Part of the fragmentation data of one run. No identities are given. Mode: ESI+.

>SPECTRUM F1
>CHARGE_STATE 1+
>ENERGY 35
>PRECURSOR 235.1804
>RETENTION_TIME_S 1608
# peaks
[86.0964, 1000]
//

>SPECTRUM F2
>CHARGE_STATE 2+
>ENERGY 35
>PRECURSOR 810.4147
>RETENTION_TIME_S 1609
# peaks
[665.8423, 238]
[666.3434, 213]
[666.8455, 82]
[679.8399, 725]
[680.3415, 558]
[680.8420, 205]
[722.3845, 172]
[722.8862, 138]
[723.3879, 53]
[727.8743, 57]
[736.3820, 1000]
[736.8825, 668]
[737.3846, 255]
[737.8863, 47]
[787.9047, 151]
[788.4059, 111]
[788.9070, 45]
[793.3932, 70]
[793.8942, 45]
[994.4865, 76]
[1065.5229, 143]
[1066.5250, 84]
[1164.5913, 350]
[1165.5956, 229]
[1166.5995, 67]
[1221.6124, 166]
[1222.6165, 126]
[1223.6185, 49]
//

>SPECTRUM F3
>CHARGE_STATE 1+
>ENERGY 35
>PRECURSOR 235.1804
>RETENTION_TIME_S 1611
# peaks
[86.0964, 1000]
//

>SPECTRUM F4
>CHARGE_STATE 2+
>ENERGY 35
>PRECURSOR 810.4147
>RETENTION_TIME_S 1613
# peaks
[665.8424, 247]
[666.3436, 199]
[666.8455, 87]
[679.8400, 751]
[680.3416, 578]
[680.8419, 213]
[681.3442, 54]
[722.3844, 176]
[722.8860, 142]
[723.3878, 60]
[727.8733, 55]
[736.3823, 1000]
[736.8826, 699]
[737.3846, 254]
[737.8869, 50]
[787.9049, 152]
[788.4061, 102]
[788.9087, 45]
[792.8967, 47]
[793.3938, 67]
[994.4867, 82]
[1065.5229, 155]
[1066.5255, 92]
[1164.5916, 367]
[1165.5957, 227]
[1166.5983, 77]
[1221.6132, 180]
[1222.6178, 129]
//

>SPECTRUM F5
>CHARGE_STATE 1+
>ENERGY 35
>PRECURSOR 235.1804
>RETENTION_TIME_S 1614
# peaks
[86.0964, 1000]
//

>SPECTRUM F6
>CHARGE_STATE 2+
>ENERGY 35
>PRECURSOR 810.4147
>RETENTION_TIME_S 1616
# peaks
[665.8422, 235]
[666.3435, 198]
[666.8453, 80]
[679.8400, 740]
[680.3417, 566]
[680.8422, 196]
[722.3848, 178]
[722.8866, 136]
[723.3879, 59]
[727.8742, 56]
[736.3823, 1000]
[736.8827, 676]
[737.3846, 243]
[737.8859, 49]
[787.9051, 166]
[788.4066, 106]
[792.8957, 49]
[793.3936, 70]
[793.8940, 46]
[994.4873, 73]
[1065.5236, 143]
[1066.5255, 84]
[1164.5918, 343]
[1165.5963, 216]
[1166.6006, 72]
[1221.6132, 172]
[1222.6179, 125]
[1223.6188, 49]
//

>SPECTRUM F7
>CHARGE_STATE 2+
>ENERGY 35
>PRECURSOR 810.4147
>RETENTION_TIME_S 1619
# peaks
[665.8421, 221]
[666.3436, 165]
[666.8452, 62]
[679.8400, 713]
[680.3417, 536]
[680.8423, 174]
[722.3848, 159]
[722.8860, 138]
[723.3871, 54]
[727.8723, 52]
[736.3821, 1000]
[736.8826, 695]
[737.3846, 260]
[787.9046, 165]
[788.4059, 107]
[788.9060, 42]
[792.8978, 45]
[793.3939, 72]
[793.8930, 46]
[994.4870, 72]
[1065.5231, 137]
[1066.5245, 77]
[1164.5917, 326]
[1165.5957, 204]
[1166.6000, 63]
[1221.6132, 152]
[1222.6177, 104]
[1223.6184, 39]
//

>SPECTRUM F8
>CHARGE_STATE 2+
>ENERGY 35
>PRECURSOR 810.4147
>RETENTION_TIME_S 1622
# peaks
[665.8423, 271]
[666.3434, 211]
[666.8458, 87]
[679.8399, 780]
[680.3416, 601]
[680.8422, 219]
[681.3448, 64]
[722.3846, 194]
[722.8865, 156]
[723.3875, 59]
[727.8741, 52]
[736.3821, 1000]
[736.8826, 738]
[737.3846, 281]
[737.8876, 57]
[787.9050, 158]
[788.4059, 113]
[793.3929, 64]
[994.4865, 84]
[995.4893, 47]
[1065.5229, 157]
[1066.5261, 98]
[1164.5917, 393]
[1165.5958, 256]
[1166.5992, 85]
[1221.6130, 198]
[1222.6176, 141]
[1223.6194, 51]
//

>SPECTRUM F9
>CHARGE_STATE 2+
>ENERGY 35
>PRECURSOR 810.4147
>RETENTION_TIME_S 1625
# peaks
[665.8422, 218]
[666.3433, 158]
[666.8452, 67]
[679.8398, 693]
[680.3415, 507]
[680.8420, 181]
[722.3841, 167]
[722.8856, 139]
[723.3879, 54]
[727.8728, 51]
[736.3820, 1000]
[736.8826, 678]
[737.3845, 264]
[787.9044, 152]
[788.4062, 113]
[788.9070, 46]
[792.8969, 38]
[793.3926, 68]
[793.8931, 41]
[994.4869, 69]
[995.4897, 38]
[1065.5229, 135]
[1066.5269, 71]
[1164.5913, 316]
[1165.5951, 194]
[1166.5996, 57]
[1221.6125, 143]
[1222.6180, 98]
//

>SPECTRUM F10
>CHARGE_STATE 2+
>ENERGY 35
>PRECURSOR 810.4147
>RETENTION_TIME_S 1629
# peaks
[665.8423, 235]
[666.3436, 184]
[666.8456, 79]
[679.8397, 710]
[680.3414, 544]
[680.8420, 210]
[681.3445, 49]
[722.3842, 179]
[722.8856, 138]
[723.3872, 54]
[727.8732, 50]
[736.3820, 1000]
[736.8825, 674]
[737.3845, 238]
[737.8862, 45]
[787.9045, 156]
[788.4062, 107]
[792.8951, 43]
[793.3936, 65]
[994.4864, 70]
[1065.5227, 144]
[1066.5247, 81]
[1164.5911, 329]
[1165.5953, 214]
[1166.5966, 72]
[1221.6128, 165]
[1222.6174, 122]
[1223.6190, 46]
//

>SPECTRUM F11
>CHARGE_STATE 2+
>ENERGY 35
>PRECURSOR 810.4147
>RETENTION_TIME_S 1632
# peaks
[665.8423, 289]
[666.3437, 219]
[666.8455, 89]
[679.8400, 782]
[680.3418, 589]
[680.8421, 228]
[681.3455, 58]
[722.3845, 185]
[722.8860, 154]
[723.3875, 61]
[727.8738, 53]
[736.3823, 1000]
[736.8827, 717]
[737.3847, 287]
[737.8859, 64]
[787.9051, 133]
[788.4061, 106]
[792.8961, 47]
[793.3932, 76]
[994.4865, 89]
[1065.5232, 158]
[1066.5255, 97]
[1164.5916, 381]
[1165.5957, 243]
[1166.5997, 84]
[1221.6130, 208]
[1222.6172, 152]
[1223.6173, 58]
//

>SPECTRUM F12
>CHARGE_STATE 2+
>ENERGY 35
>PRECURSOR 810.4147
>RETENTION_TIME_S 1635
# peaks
[665.8425, 248]
[666.3434, 191]
[666.8461, 76]
[679.8400, 748]
[680.3417, 577]
[680.8424, 204]
[681.3448, 55]
[722.3846, 181]
[722.8860, 147]
[723.3876, 54]
[727.8726, 56]
[736.3822, 1000]
[736.8827, 688]
[737.3847, 258]
[737.8872, 52]
[787.9047, 157]
[788.4064, 111]
[788.9075, 48]
[793.3940, 70]
[994.4865, 77]
[1065.5234, 146]
[1066.5261, 85]
[1164.5916, 371]
[1165.5958, 230]
[1166.5991, 81]
[1221.6134, 171]
[1222.6172, 130]
[1223.6174, 51]
//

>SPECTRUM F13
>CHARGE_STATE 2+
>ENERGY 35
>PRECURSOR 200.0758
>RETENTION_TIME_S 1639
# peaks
[56.0495, 18]
[74.0601, 47]
[84.0444, 17]
[102.0549, 642]
[103.0583, 18]
[136.0612, 26]
[158.9614, 42]
[298.0969, 1000]
[299.0998, 90]
//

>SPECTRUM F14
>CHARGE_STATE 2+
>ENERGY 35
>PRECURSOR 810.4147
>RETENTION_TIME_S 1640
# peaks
[665.8425, 331]
[666.3436, 254]
[666.8457, 110]
[679.8401, 877]
[680.3417, 688]
[680.8424, 254]
[681.3449, 70]
[722.3846, 225]
[722.8862, 177]
[723.3885, 76]
[727.8735, 64]
[736.3824, 1000]
[736.8826, 801]
[737.3845, 339]
[737.8868, 93]
[787.9048, 143]
[788.4063, 114]
[788.9080, 59]
[793.3926, 70]
[994.4870, 99]
[1065.5232, 199]
[1066.5260, 115]
[1164.5916, 464]
[1165.5958, 303]
[1166.5997, 105]
[1221.6130, 277]
[1222.6183, 179]
[1223.6188, 73]
//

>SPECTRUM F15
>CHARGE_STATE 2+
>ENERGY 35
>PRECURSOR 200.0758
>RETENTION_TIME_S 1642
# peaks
[56.0495, 16]
[74.0601, 50]
[84.0444, 18]
[102.0549, 628]
[103.0584, 16]
[136.0611, 26]
[158.9614, 35]
[298.0968, 1000]
[299.0999, 75]
//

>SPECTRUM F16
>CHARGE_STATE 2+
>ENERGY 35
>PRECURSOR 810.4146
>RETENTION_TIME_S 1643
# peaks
[665.8421, 243]
[666.3437, 196]
[666.8454, 79]
[679.8398, 712]
[680.3416, 538]
[680.8421, 203]
[681.3444, 50]
[722.3843, 166]
[722.8860, 137]
[723.3873, 56]
[727.8732, 50]
[736.3821, 1000]
[736.8826, 646]
[737.3846, 246]
[737.8871, 50]
[787.9049, 159]
[788.4064, 108]
[792.8959, 47]
[793.3931, 69]
[994.4868, 73]
[1065.5231, 148]
[1066.5266, 88]
[1164.5912, 345]
[1165.5957, 212]
[1166.5992, 67]
[1221.6127, 161]
[1222.6178, 123]
[1223.6179, 48]
//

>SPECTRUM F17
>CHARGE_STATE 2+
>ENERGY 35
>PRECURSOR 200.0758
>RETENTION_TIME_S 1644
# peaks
[56.0495, 17]
[74.0601, 48]
[84.0444, 18]
[102.0549, 625]
[103.0583, 18]
[136.0612, 26]
[158.9614, 32]
[298.0968, 1000]
[299.0999, 74]
//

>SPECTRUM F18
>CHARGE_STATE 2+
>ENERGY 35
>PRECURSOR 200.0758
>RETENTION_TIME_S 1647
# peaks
[56.0495, 16]
[74.0601, 48]
[84.0445, 19]
[102.0549, 641]
[103.0584, 14]
[136.0611, 26]
[158.9614, 35]
[298.0969, 1000]
[299.0999, 70]
//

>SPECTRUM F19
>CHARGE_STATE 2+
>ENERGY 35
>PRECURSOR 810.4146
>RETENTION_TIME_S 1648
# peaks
[665.8422, 240]
[666.3434, 183]
[666.8455, 78]
[679.8398, 717]
[680.3416, 521]
[680.8419, 201]
[722.3842, 164]
[722.8858, 141]
[723.3883, 61]
[727.8729, 48]
[736.3820, 1000]
[736.8825, 698]
[737.3846, 246]
[737.8876, 40]
[787.9047, 156]
[788.4059, 106]
[788.9070, 44]
[792.8969, 44]
[793.3932, 68]
[994.4865, 75]
[1065.5231, 136]
[1066.5261, 78]
[1164.5913, 335]
[1165.5959, 212]
[1166.5969, 67]
[1221.6125, 158]
[1222.6173, 114]
[1223.6183, 40]
//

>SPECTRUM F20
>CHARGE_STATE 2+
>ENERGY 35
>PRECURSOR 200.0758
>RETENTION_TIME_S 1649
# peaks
[56.0495, 18]
[74.0601, 49]
[84.0444, 19]
[102.0549, 629]
[103.0583, 12]
[136.0612, 23]
[158.9614, 38]
[298.0969, 1000]
[299.1000, 64]
//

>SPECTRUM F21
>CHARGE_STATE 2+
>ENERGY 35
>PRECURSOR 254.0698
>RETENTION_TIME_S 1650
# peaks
[84.0444, 74]
[127.0325, 1000]
[128.0358, 40]
[130.0499, 308]
[162.0220, 41]
[177.0329, 29]
[179.0485, 202]
[200.0488, 107]
[202.0646, 923]
[203.0686, 56]
[211.0714, 51]
[222.5541, 207]
[223.0558, 25]
[231.0435, 100]
[233.0588, 28]
[234.0367, 629]
[243.0435, 624]
[244.0473, 50]
[257.0769, 396]
[258.0805, 42]
[289.0490, 135]
[291.0647, 24]
[308.0910, 736]
[309.0944, 73]
[369.0680, 17]
[378.0901, 356]
[379.0921, 45]
[444.1010, 45]
//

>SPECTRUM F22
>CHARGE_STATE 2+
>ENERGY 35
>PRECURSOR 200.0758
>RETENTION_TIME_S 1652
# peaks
[56.0495, 19]
[74.0601, 50]
[84.0444, 17]
[102.0549, 639]
[103.0583, 18]
[136.0612, 27]
[158.9614, 46]
[298.0969, 1000]
[299.0999, 88]
//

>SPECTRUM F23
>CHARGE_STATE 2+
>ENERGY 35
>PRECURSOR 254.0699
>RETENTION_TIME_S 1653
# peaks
[84.0444, 68]
[127.0325, 1000]
[128.0358, 39]
[130.0499, 305]
[162.0220, 38]
[177.0328, 35]
[179.0485, 201]
[200.0488, 108]
[202.0645, 885]
[203.0689, 49]
[211.0712, 55]
[222.5541, 193]
[223.0553, 27]
[231.0434, 100]
[233.0593, 26]
[234.0367, 644]
[243.0434, 625]
[244.0473, 51]
[245.0577, 18]
[257.0769, 396]
[258.0806, 40]
[289.0490, 132]
[291.0637, 18]
[308.0911, 772]
[309.0945, 67]
[378.0901, 380]
[379.0922, 40]
[444.1009, 47]
//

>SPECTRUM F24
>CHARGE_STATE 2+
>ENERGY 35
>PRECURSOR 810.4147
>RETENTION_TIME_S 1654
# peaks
[665.8423, 293]
[666.3437, 225]
[666.8448, 85]
[679.8400, 810]
[680.3416, 627]
[680.8421, 231]
[681.3445, 63]
[722.3843, 195]
[722.8863, 157]
[723.3877, 65]
[727.8743, 57]
[736.3823, 1000]
[736.8826, 752]
[737.3846, 293]
[737.8865, 76]
[787.9047, 142]
[788.4062, 107]
[788.9071, 53]
[793.3944, 69]
[994.4867, 88]
[1065.5228, 174]
[1066.5255, 101]
[1164.5916, 399]
[1165.5953, 257]
[1166.5992, 87]
[1221.6130, 223]
[1222.6177, 156]
[1223.6204, 58]
//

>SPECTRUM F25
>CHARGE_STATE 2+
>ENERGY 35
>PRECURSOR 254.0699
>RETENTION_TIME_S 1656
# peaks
[84.0444, 78]
[86.0959, 22]
[127.0325, 1000]
[128.0357, 36]
[130.0499, 321]
[162.0218, 36]
[177.0330, 36]
[179.0485, 204]
[200.0488, 117]
[202.0646, 913]
[203.0688, 65]
[211.0714, 51]
[222.5541, 212]
[223.0554, 24]
[231.0436, 105]
[233.0591, 25]
[234.0367, 664]
[243.0434, 627]
[244.0472, 58]
[257.0769, 382]
[258.0805, 39]
[289.0489, 138]
[291.0652, 22]
[308.0910, 781]
[309.0941, 72]
[378.0901, 374]
[379.0930, 39]
[444.0997, 50]
//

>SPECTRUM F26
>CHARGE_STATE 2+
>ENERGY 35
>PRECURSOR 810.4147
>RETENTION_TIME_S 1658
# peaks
[665.8423, 268]
[666.3436, 230]
[666.8450, 81]
[679.8400, 783]
[680.3416, 613]
[680.8422, 236]
[681.3442, 58]
[722.3843, 183]
[722.8863, 145]
[723.3885, 60]
[727.8733, 56]
[736.3821, 1000]
[736.8826, 745]
[737.3845, 283]
[737.8861, 61]
[787.9048, 157]
[788.4059, 112]
[788.9074, 53]
[793.3934, 67]
[994.4866, 78]
[1065.5228, 173]
[1066.5276, 90]
[1164.5916, 388]
[1165.5958, 246]
[1166.5994, 77]
[1221.6130, 196]
[1222.6180, 140]
[1223.6189, 51]
//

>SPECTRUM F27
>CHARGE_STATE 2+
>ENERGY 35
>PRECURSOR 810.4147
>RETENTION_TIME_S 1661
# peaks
[665.8420, 225]
[666.3433, 195]
[666.8452, 67]
[679.8400, 696]
[680.3417, 545]
[680.8421, 196]
[722.3843, 182]
[722.8865, 157]
[723.3874, 56]
[727.3777, 39]
[727.8730, 54]
[736.3823, 1000]
[736.8827, 666]
[737.3845, 248]
[787.9052, 152]
[788.4067, 108]
[792.8962, 42]
[793.3938, 70]
[793.8933, 44]
[994.4869, 71]
[1065.5236, 140]
[1066.5254, 80]
[1164.5916, 337]
[1165.5959, 209]
[1166.5989, 62]
[1221.6134, 150]
[1222.6177, 122]
[1223.6179, 40]
//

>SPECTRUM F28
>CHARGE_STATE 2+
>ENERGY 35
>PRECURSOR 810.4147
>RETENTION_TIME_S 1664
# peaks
[665.8423, 253]
[666.3431, 210]
[666.8458, 82]
[679.8398, 757]
[680.3415, 575]
[680.8420, 200]
[681.3441, 54]
[722.3840, 189]
[722.8859, 149]
[723.3878, 57]
[727.8735, 54]
[736.3821, 1000]
[736.8826, 677]
[737.3845, 265]
[737.8867, 51]
[787.9045, 157]
[788.4066, 106]
[793.3935, 67]
[994.4869, 73]
[995.4879, 42]
[1065.5231, 144]
[1066.5260, 92]
[1164.5913, 366]
[1165.5953, 228]
[1166.5990, 80]
[1221.6127, 175]
[1222.6178, 136]
[1223.6176, 48]
//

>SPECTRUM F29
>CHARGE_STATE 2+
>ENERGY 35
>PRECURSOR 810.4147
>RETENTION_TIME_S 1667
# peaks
[665.8424, 306]
[666.3435, 235]
[666.8460, 89]
[679.8400, 829]
[680.3417, 626]
[680.8420, 232]
[681.3442, 73]
[722.3848, 188]
[722.8862, 158]
[723.3876, 73]
[727.8732, 66]
[736.3822, 1000]
[736.8826, 759]
[737.3846, 312]
[737.8864, 77]
[787.9050, 152]
[788.4064, 110]
[788.9073, 52]
[793.3948, 68]
[994.4866, 85]
[1065.5229, 174]
[1066.5254, 105]
[1164.5916, 411]
[1165.5956, 259]
[1166.5990, 89]
[1221.6130, 228]
[1222.6176, 158]
[1223.6191, 62]
//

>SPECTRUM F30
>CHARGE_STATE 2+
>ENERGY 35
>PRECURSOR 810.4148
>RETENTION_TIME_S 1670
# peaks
[665.8421, 268]
[666.3432, 199]
[666.8459, 83]
[679.8398, 744]
[680.3414, 564]
[680.8419, 220]
[681.3450, 54]
[722.3840, 178]
[722.8864, 136]
[723.3867, 56]
[727.8740, 56]
[736.3820, 1000]
[736.8824, 687]
[737.3844, 254]
[737.8867, 54]
[787.9045, 146]
[788.4059, 107]
[793.3931, 72]
[793.8939, 46]
[994.4864, 80]
[1065.5228, 155]
[1066.5259, 87]
[1164.5912, 361]
[1165.5952, 225]
[1166.6001, 75]
[1221.6123, 171]
[1222.6176, 136]
[1223.6176, 53]
//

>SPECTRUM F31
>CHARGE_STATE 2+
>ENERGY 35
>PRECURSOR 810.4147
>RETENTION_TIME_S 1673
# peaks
[665.8427, 345]
[666.3439, 255]
[666.8453, 94]
[679.8403, 883]
[680.3419, 692]
[680.8424, 258]
[681.3449, 75]
[722.3850, 203]
[722.8868, 176]
[723.3886, 72]
[727.8740, 64]
[736.3826, 1000]
[736.8830, 809]
[737.3851, 347]
[737.8866, 93]
[787.9050, 137]
[788.4066, 122]
[788.9073, 55]
[793.3934, 67]
[994.4872, 104]
[1065.5240, 195]
[1066.5260, 117]
[1164.5919, 465]
[1165.5962, 300]
[1166.5991, 104]
[1221.6136, 260]
[1222.6188, 180]
[1223.6195, 64]
//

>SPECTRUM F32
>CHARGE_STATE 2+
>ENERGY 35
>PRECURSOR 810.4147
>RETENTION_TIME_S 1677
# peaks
[665.8422, 250]
[666.3434, 206]
[666.8459, 81]
[679.8399, 750]
[680.3416, 582]
[680.8420, 205]
[681.3452, 52]
[722.3845, 183]
[722.8865, 149]
[723.3881, 58]
[727.8730, 58]
[736.3821, 1000]
[736.8826, 715]
[737.3848, 239]
[737.8857, 53]
[787.9048, 146]
[788.4064, 102]
[792.8967, 45]
[793.3931, 64]
[994.4873, 80]
[1065.5227, 151]
[1066.5256, 87]
[1164.5914, 354]
[1165.5956, 226]
[1166.5986, 74]
[1221.6124, 169]
[1222.6169, 131]
[1223.6177, 51]
//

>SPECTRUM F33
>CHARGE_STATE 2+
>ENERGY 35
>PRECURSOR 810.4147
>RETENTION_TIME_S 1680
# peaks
[665.8423, 336]
[666.3436, 260]
[666.8456, 98]
[679.8400, 852]
[680.3418, 667]
[680.8422, 232]
[681.3441, 68]
[722.3846, 202]
[722.8864, 166]
[723.3882, 72]
[727.8738, 63]
[736.3824, 1000]
[736.8828, 794]
[737.3846, 331]
[737.8864, 82]
[787.9056, 142]
[788.4063, 108]
[788.9073, 57]
[793.3939, 71]
[994.4881, 94]
[1065.5231, 198]
[1066.5262, 112]
[1164.5916, 443]
[1165.5961, 285]
[1166.5995, 95]
[1221.6133, 248]
[1222.6180, 171]
[1223.6177, 66]
//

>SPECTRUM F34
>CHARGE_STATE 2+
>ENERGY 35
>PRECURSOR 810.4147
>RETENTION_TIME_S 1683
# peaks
[665.8422, 232]
[666.3435, 182]
[666.8451, 85]
[679.8398, 677]
[680.3416, 533]
[680.8420, 201]
[681.3444, 40]
[722.3846, 172]
[722.8864, 135]
[723.3885, 59]
[727.8741, 58]
[736.3821, 1000]
[736.8826, 689]
[737.3848, 252]
[787.9048, 154]
[788.4062, 109]
[788.9083, 41]
[792.8974, 40]
[793.3939, 68]
[994.4867, 72]
[1065.5228, 143]
[1066.5258, 83]
[1164.5914, 337]
[1165.5961, 212]
[1166.5988, 71]
[1221.6133, 163]
[1222.6182, 116]
[1223.6185, 40]
//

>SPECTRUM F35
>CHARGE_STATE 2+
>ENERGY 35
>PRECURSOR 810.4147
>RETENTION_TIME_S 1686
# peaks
[665.8422, 240]
[666.3434, 197]
[666.8462, 76]
[679.8400, 725]
[680.3417, 551]
[680.8421, 196]
[722.3844, 171]
[722.8868, 144]
[723.3880, 57]
[727.8737, 54]
[736.3822, 1000]
[736.8826, 677]
[737.3846, 255]
[737.8875, 46]
[787.9048, 147]
[788.4056, 99]
[788.9088, 46]
[793.3937, 79]
[793.8934, 46]
[994.4863, 70]
[1065.5232, 147]
[1066.5261, 83]
[1164.5916, 346]
[1165.5955, 220]
[1166.5990, 73]
[1221.6124, 159]
[1222.6168, 123]
[1223.6187, 46]
//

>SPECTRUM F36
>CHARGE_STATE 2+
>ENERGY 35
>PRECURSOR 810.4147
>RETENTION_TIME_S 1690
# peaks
[665.8422, 296]
[666.3436, 231]
[666.8457, 89]
[679.8400, 805]
[680.3416, 616]
[680.8423, 220]
[681.3447, 60]
[722.3846, 187]
[722.8864, 148]
[723.3879, 62]
[727.8740, 61]
[736.3823, 1000]
[736.8827, 730]
[737.3846, 300]
[737.8867, 71]
[787.9052, 143]
[788.4064, 114]
[788.9070, 53]
[793.3935, 72]
[994.4861, 84]
[1065.5234, 169]
[1066.5256, 103]
[1164.5917, 404]
[1165.5958, 260]
[1166.6002, 92]
[1221.6139, 221]
[1222.6174, 155]
[1223.6179, 59]
//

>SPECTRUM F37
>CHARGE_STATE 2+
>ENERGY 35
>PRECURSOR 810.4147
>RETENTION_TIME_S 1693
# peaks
[665.8422, 242]
[666.3433, 200]
[666.8453, 78]
[679.8399, 732]
[680.3416, 579]
[680.8420, 196]
[681.3441, 50]
[722.3845, 181]
[722.8858, 139]
[723.3884, 57]
[727.8746, 53]
[736.3821, 1000]
[736.8826, 689]
[737.3845, 254]
[737.8865, 52]
[787.9048, 157]
[788.4061, 114]
[788.9070, 44]
[793.3942, 70]
[994.4872, 79]
[1065.5228, 140]
[1066.5259, 84]
[1164.5916, 338]
[1165.5961, 217]
[1166.5978, 71]
[1221.6129, 173]
[1222.6169, 137]
[1223.6191, 49]
//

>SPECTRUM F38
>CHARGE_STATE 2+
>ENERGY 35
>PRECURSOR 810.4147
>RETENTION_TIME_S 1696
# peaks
[665.8426, 250]
[666.3437, 209]
[666.8456, 79]
[679.8402, 760]
[680.3420, 596]
[680.8427, 217]
[681.3448, 54]
[722.3849, 186]
[722.8872, 149]
[723.3878, 61]
[727.8738, 58]
[736.3824, 1000]
[736.8831, 744]
[737.3850, 256]
[737.8874, 48]
[787.9052, 162]
[788.4065, 110]
[792.8959, 43]
[793.3933, 73]
[994.4878, 77]
[1065.5233, 157]
[1066.5272, 89]
[1164.5917, 361]
[1165.5964, 238]
[1166.5995, 73]
[1221.6133, 179]
[1222.6180, 136]
[1223.6183, 51]
//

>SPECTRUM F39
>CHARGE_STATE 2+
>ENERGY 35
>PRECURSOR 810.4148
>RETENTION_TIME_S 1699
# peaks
[665.8421, 226]
[666.3434, 184]
[666.8454, 72]
[679.8398, 718]
[680.3417, 525]
[680.8420, 195]
[722.3841, 166]
[722.8858, 140]
[723.3870, 55]
[727.3768, 43]
[727.8751, 55]
[736.3821, 1000]
[736.8826, 702]
[737.3846, 245]
[787.9048, 145]
[788.4062, 104]
[792.8975, 41]
[793.3931, 76]
[793.8924, 42]
[994.4862, 70]
[1065.5233, 140]
[1066.5261, 85]
[1164.5914, 354]
[1165.5953, 208]
[1166.5984, 64]
[1221.6124, 156]
[1222.6177, 116]
[1223.6185, 43]
//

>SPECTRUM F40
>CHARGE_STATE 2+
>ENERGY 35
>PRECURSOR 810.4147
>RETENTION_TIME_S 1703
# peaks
[665.8423, 221]
[666.3434, 178]
[666.8453, 73]
[679.8400, 720]
[680.3416, 517]
[680.8421, 189]
[722.3842, 159]
[722.8862, 136]
[723.3880, 51]
[727.3759, 43]
[727.8734, 54]
[736.3821, 1000]
[736.8826, 686]
[737.3848, 237]
[787.9049, 149]
[788.4055, 110]
[792.8970, 43]
[793.3937, 67]
[793.8934, 46]
[994.4861, 69]
[1065.5233, 134]
[1066.5251, 83]
[1164.5914, 325]
[1165.5959, 211]
[1166.5990, 64]
[1221.6138, 152]
[1222.6172, 103]
[1223.6202, 44]
//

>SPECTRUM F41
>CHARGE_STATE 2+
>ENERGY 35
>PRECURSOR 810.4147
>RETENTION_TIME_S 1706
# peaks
[665.8424, 332]
[666.3438, 242]
[666.8458, 90]
[679.8401, 858]
[680.3418, 674]
[680.8424, 246]
[681.3449, 69]
[722.3851, 199]
[722.8866, 164]
[723.3882, 72]
[727.8750, 71]
[736.3824, 1000]
[736.8829, 774]
[737.3847, 333]
[737.8864, 77]
[787.9053, 145]
[788.4067, 115]
[788.9080, 54]
[793.3941, 65]
[994.4868, 94]
[1065.5231, 191]
[1066.5265, 111]
[1164.5919, 448]
[1165.5964, 288]
[1166.5995, 101]
[1221.6135, 248]
[1222.6178, 171]
[1223.6173, 65]
//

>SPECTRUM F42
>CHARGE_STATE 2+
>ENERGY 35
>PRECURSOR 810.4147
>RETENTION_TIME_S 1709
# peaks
[665.8422, 316]
[666.3435, 225]
[666.8457, 82]
[679.8400, 843]
[680.3416, 632]
[680.8420, 239]
[681.3448, 63]
[722.3843, 196]
[722.8866, 164]
[723.3889, 68]
[727.8742, 62]
[736.3821, 1000]
[736.8826, 770]
[737.3845, 312]
[737.8861, 70]
[787.9048, 146]
[788.4063, 110]
[788.9073, 51]
[793.3943, 69]
[994.4865, 90]
[1065.5229, 176]
[1066.5255, 106]
[1164.5917, 412]
[1165.5962, 266]
[1166.5989, 85]
[1221.6134, 220]
[1222.6183, 161]
[1223.6176, 57]
//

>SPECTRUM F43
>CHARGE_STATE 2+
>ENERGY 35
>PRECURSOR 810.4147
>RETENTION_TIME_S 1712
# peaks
[665.8423, 227]
[666.3433, 176]
[666.8466, 76]
[679.8399, 728]
[680.3416, 546]
[680.8423, 194]
[722.3843, 177]
[722.8864, 133]
[723.3876, 51]
[727.3771, 43]
[727.8738, 54]
[736.3821, 1000]
[736.8826, 673]
[737.3847, 246]
[787.9049, 141]
[788.4059, 108]
[788.9073, 45]
[792.8951, 43]
[793.3922, 71]
[793.8931, 46]
[994.4866, 71]
[1065.5227, 136]
[1066.5254, 80]
[1164.5914, 330]
[1165.5957, 211]
[1166.6003, 65]
[1221.6128, 152]
[1222.6171, 114]
//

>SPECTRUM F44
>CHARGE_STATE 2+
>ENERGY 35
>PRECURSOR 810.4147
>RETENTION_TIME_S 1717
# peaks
[308.1717, 41]
[665.8422, 228]
[666.3434, 182]
[666.8456, 74]
[679.8400, 698]
[680.3417, 559]
[680.8422, 195]
[722.3845, 182]
[722.8863, 140]
[723.3879, 52]
[727.8731, 53]
[736.3821, 1000]
[736.8826, 674]
[737.3848, 234]
[737.8870, 41]
[787.9049, 156]
[788.4063, 112]
[793.3939, 76]
[994.4866, 77]
[995.4890, 42]
[1065.5234, 141]
[1066.5260, 79]
[1164.5912, 336]
[1165.5953, 217]
[1166.5990, 64]
[1221.6130, 155]
[1222.6179, 118]
[1223.6184, 45]
//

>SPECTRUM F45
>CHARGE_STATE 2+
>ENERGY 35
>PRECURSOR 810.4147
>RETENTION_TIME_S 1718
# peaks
[665.8425, 249]
[666.3438, 203]
[666.8455, 76]
[679.8401, 773]
[680.3418, 546]
[680.8423, 212]
[681.3445, 52]
[722.3843, 182]
[722.8864, 145]
[723.3869, 61]
[727.8744, 48]
[736.3823, 1000]
[736.8828, 707]
[737.3848, 255]
[737.8872, 54]
[787.9051, 154]
[788.4066, 107]
[788.9071, 51]
[793.3934, 64]
[994.4866, 75]
[1065.5232, 148]
[1066.5265, 88]
[1164.5918, 360]
[1165.5957, 232]
[1166.5975, 81]
[1221.6141, 181]
[1222.6178, 132]
[1223.6169, 51]
//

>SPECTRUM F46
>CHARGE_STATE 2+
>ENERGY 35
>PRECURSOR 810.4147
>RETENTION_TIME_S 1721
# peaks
[665.8423, 313]
[666.3436, 235]
[666.8456, 85]
[679.8400, 823]
[680.3418, 634]
[680.8423, 224]
[681.3448, 63]
[722.3846, 205]
[722.8864, 170]
[723.3873, 68]
[727.8737, 67]
[736.3823, 1000]
[736.8828, 780]
[737.3846, 333]
[737.8871, 76]
[787.9048, 148]
[788.4068, 102]
[788.9077, 55]
[793.3943, 71]
[994.4872, 94]
[1065.5238, 176]
[1066.5258, 109]
[1164.5916, 430]
[1165.5958, 271]
[1166.5988, 100]
[1221.6138, 232]
[1222.6182, 161]
[1223.6180, 63]
//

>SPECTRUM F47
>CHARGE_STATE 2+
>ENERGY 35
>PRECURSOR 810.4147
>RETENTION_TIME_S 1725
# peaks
[665.8423, 250]
[666.3433, 190]
[666.8452, 81]
[679.8400, 732]
[680.3416, 567]
[680.8420, 207]
[681.3445, 47]
[722.3847, 178]
[722.8859, 135]
[723.3877, 62]
[727.8745, 51]
[736.3822, 1000]
[736.8826, 686]
[737.3847, 253]
[737.8867, 57]
[787.9046, 147]
[788.4059, 105]
[788.9072, 46]
[793.3926, 63]
[994.4881, 79]
[1065.5232, 151]
[1066.5262, 92]
[1164.5913, 361]
[1165.5958, 231]
[1166.5990, 78]
[1221.6133, 168]
[1222.6163, 125]
[1223.6179, 46]
//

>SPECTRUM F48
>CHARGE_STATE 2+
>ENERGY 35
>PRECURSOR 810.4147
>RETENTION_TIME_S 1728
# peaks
[665.8425, 262]
[666.3439, 213]
[666.8462, 81]
[679.8401, 751]
[680.3417, 586]
[680.8423, 213]
[681.3444, 56]
[722.3846, 182]
[722.8864, 154]
[723.3879, 59]
[727.8737, 54]
[736.3824, 1000]
[736.8829, 690]
[737.3848, 265]
[737.8867, 59]
[787.9053, 156]
[788.4066, 106]
[793.3938, 69]
[994.4871, 82]
[995.4887, 44]
[1065.5232, 154]
[1066.5260, 93]
[1164.5919, 362]
[1165.5957, 234]
[1166.5996, 74]
[1221.6135, 180]
[1222.6177, 144]
[1223.6178, 55]
//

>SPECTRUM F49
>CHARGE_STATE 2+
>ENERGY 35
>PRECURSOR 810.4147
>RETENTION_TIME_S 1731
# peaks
[665.8425, 309]
[666.3438, 230]
[666.8458, 92]
[679.8401, 825]
[680.3417, 630]
[680.8423, 227]
[681.3448, 67]
[722.3846, 207]
[722.8865, 166]
[723.3881, 65]
[727.8745, 61]
[736.3824, 1000]
[736.8829, 732]
[737.3848, 317]
[737.8875, 77]
[787.9050, 128]
[788.4070, 106]
[788.9078, 53]
[793.3940, 76]
[994.4876, 92]
[1065.5237, 179]
[1066.5264, 105]
[1164.5918, 417]
[1165.5961, 268]
[1166.5999, 96]
[1221.6138, 231]
[1222.6188, 162]
[1223.6193, 61]
//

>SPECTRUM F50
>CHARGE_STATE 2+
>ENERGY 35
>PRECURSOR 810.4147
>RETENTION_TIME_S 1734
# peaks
[665.8420, 240]
[666.3433, 194]
[666.8464, 79]
[679.8399, 725]
[680.3415, 574]
[680.8421, 205]
[681.3445, 49]
[722.3845, 175]
[722.8860, 134]
[723.3876, 56]
[727.8734, 53]
[736.3822, 1000]
[736.8826, 704]
[737.3848, 256]
[737.8863, 50]
[787.9047, 161]
[788.4059, 109]
[793.3933, 64]
[793.8925, 43]
[994.4861, 75]
[1065.5233, 150]
[1066.5256, 83]
[1164.5913, 342]
[1165.5955, 223]
[1166.6000, 75]
[1221.6133, 169]
[1222.6179, 126]
[1223.6149, 45]
//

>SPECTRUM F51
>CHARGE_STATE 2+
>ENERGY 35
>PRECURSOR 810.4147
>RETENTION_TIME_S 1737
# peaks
[308.1717, 42]
[665.8420, 221]
[666.3438, 189]
[666.8459, 71]
[679.8399, 704]
[680.3417, 530]
[680.8424, 196]
[681.3458, 45]
[722.3842, 164]
[722.8865, 139]
[723.3876, 55]
[727.8738, 52]
[736.3823, 1000]
[736.8826, 696]
[737.3846, 242]
[787.9049, 151]
[788.4064, 110]
[792.8967, 44]
[793.3932, 71]
[994.4868, 73]
[1065.5233, 139]
[1066.5260, 83]
[1164.5914, 337]
[1165.5957, 207]
[1166.5988, 72]
[1221.6136, 157]
[1222.6172, 115]
[1223.6191, 46]
//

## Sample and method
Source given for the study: Chlamydomonas reinhardtii
Instrument: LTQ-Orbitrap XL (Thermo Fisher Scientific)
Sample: organism: Chlamydomonas reinhardtii; strain: C-9
Study: Chlamydomonas reinhardtii metabolite analysis
Repository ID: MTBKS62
